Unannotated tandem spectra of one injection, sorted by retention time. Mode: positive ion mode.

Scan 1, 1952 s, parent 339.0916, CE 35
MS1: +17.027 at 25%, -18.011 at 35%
strong (>30%): 177.1020 321.1510
medium (5-30%): 141.1095 158.9790 162.9030 165.0965 182.9793 230.9841 293.1142 303.1208 315.9570 320.2975
weak (<5%): 121.0820 215.1367 256.1828 261.0350 277.2268 279.1555 289.3149 292.3102 295.2189 302.3700 306.9337 311.1852 330.2826

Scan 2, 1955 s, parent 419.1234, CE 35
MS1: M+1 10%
strong (>30%): 287.1272
medium (5-30%): 286.2015
weak (<5%): 273.2023

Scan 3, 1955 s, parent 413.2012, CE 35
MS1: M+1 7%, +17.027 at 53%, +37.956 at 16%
strong (>30%): 395.1393
medium (5-30%): 231.2014 251.1663 257.1586 265.1461 280.9682 283.0863 313.2796 337.1126 342.2297 352.4120 359.2703 377.2085 378.1041
weak (<5%): 215.1306 219.0190 225.1476 227.2696 233.2218 237.0686 249.0008 273.2495 279.2368 297.1686 311.1398 315.0067 324.2901 327.1634 341.0626 347.1211 349.1342 359.9040 367.2765 369.3462 370.2950 404.3348

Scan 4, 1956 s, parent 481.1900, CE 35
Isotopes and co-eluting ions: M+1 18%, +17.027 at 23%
strong (>30%): 321.0876 333.2382 463.2617
medium (5-30%): 142.9115 233.0017 245.2987 300.2672 304.2711 305.2534 319.2155 331.0278 339.0417 341.1200 347.2169 349.2240 363.2439 373.9318 394.9392 409.7403 419.2936 427.7787 435.0130 437.4252 442.9460 445.3607 451.9290 453.6704 457.8541 462.1817 469.4088 471.7724 472.5764
weak (<5%): 204.0517 289.2176 334.3258 421.4167

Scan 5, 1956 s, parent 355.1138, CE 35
strong (>30%): 175.0382 193.0029 337.0983
medium (5-30%): 192.0936
weak (<5%): 146.9759 319.1010

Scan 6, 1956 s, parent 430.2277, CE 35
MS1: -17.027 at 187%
strong (>30%): 223.1648 411.3850 412.3185 412.9610
medium (5-30%): 218.9456 239.1997 281.3015 290.2491 314.2251 321.0722 340.3768 379.9701 384.3462 386.3116 387.1636 393.3963 394.9413 413.8871 416.8331 421.0658
weak (<5%): 134.8814 182.0934 213.1143 240.0019 249.0410 266.9975 285.1904 296.9797 315.1821 361.7959 385.2198 389.2248 402.3300 403.9312 423.3050 423.9700

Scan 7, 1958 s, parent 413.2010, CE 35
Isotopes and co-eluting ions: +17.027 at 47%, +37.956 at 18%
strong (>30%): 395.1464
medium (5-30%): 251.2367 281.1125 283.1245 315.0839 341.1276 342.2578 360.2223 367.3619 377.2192 378.1313 396.2320 404.3928
weak (<5%): 187.0457 201.1722 214.9875 257.1508 289.1680 291.3037 293.0858 295.1317 297.2077 301.1962 307.1699 309.2005 313.3463 331.3528 337.0961 347.0013 351.1577 353.0325 359.2617 369.1098 379.2077 383.0093 401.4736

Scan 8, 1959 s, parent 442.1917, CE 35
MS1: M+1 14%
strong (>30%): 321.0569 338.8335
medium (5-30%): 424.2183 425.2933
weak (<5%): 163.0191 303.0381 319.7233 344.1489 345.2889 363.2248 374.0925 398.4741 399.2253 423.2773

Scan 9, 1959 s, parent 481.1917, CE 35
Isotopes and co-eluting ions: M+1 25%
strong (>30%): 435.3292 463.2766
medium (5-30%): 163.1825 179.0892 231.9730 233.0636 245.0989 283.1236 300.7497 314.9155 319.1937 320.8789 331.0804 333.2973 338.7279 341.0346 343.2095 347.0840 349.2944 364.4119 366.2565 391.1919 399.6590 409.3476 416.8800 420.4156 426.4374 427.3202 433.2025 437.3939 445.1537 446.0312 462.1509 468.7372 471.6940 472.4715

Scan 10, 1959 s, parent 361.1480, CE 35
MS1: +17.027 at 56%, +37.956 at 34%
strong (>30%): 199.0979 317.2027 342.6549 343.3241
medium (5-30%): 163.0311 167.0564 180.9728 275.1840 289.1231 299.1919 307.1012 315.2337 325.1146 331.2836
weak (<5%): 135.1241 137.0219 200.1280 242.9457 250.9482 261.2562 264.9284 271.1395 277.1932 295.1080 296.8507 298.1712 301.2614 313.1874 318.1815 319.2205 324.0554 328.1472 352.3187

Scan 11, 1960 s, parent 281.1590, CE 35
strong (>30%): 263.1750
medium (5-30%): 145.0353 180.9592 205.1103 223.1848 235.2323 239.1470 245.1768 248.9327 253.0214 265.1022 271.9622
weak (<5%): 120.9987 137.1255 155.1447 167.0167 175.0764 191.0195 193.0890 198.9781 200.0757 200.9725 209.2684 212.9673 217.0634 225.2495 240.0285 267.7100

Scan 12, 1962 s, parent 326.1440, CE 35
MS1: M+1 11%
strong (>30%): 290.8744
medium (5-30%): 230.9620 248.9983 269.1714 273.0353
weak (<5%): 104.9813 268.2438

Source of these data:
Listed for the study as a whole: Petroselinum crispum, blank sample
Instrument: LTQ-FT (Thermo Fisher Scientific)
Sample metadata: cultivar: Paramount; tissue: shoot; organism: Petroselinum crispum; treatment: cultivation shelf grown, 15N labeled
Title: LC-MS analysis of parsley
Repository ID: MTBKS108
